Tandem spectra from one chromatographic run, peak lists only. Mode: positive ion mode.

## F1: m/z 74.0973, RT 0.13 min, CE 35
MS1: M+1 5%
74.0611 30
74.0974 999
74.1141 24

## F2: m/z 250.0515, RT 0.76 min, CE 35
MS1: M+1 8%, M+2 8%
50.5632 573
77.9528 629
129.2050 612
160.9674 999
250.0547 775

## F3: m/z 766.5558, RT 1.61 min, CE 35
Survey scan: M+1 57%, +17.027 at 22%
57.0709 45
133.1017 28
184.0740 26
263.0474 144
319.1104 616
375.1731 999
431.2364 29

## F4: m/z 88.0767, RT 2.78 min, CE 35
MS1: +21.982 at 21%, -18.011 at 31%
72.0815 999

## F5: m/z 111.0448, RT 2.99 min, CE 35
54.2572 31
55.5481 28
60.2472 32
79.3002 41
91.2899 76
95.0612 999

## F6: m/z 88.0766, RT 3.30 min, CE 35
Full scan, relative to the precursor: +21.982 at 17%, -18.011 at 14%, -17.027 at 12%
53.0202 114
57.9783 115
72.0818 999

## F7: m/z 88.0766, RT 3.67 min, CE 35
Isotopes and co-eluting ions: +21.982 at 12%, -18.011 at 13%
53.4503 123
60.7793 109
72.0818 999
81.6835 142

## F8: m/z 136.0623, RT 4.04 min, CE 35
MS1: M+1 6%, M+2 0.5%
119.0359 11
136.0624 999

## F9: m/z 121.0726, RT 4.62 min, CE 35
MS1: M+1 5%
61.0405 131
63.0450 216
100.0253 798
118.0355 999

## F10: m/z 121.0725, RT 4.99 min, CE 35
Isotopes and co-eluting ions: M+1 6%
81.0458 150
82.0149 134
100.0252 931
118.0357 999

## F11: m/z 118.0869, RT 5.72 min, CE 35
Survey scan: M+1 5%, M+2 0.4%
72.0817 999
118.0869 88

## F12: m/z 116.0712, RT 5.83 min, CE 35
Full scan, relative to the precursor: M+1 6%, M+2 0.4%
70.0661 999
116.0714 465

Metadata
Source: Mus musculus
Mass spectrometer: Thermo Q Exactive Orbitrap
Sample: health: diabetic pregnancy (hyperglycemic); time: embryonic day 10; treatment: 13C-glucose infusion of dam for 3 hours; material: fetal heart; genotype: Akita diabetic dam
Project: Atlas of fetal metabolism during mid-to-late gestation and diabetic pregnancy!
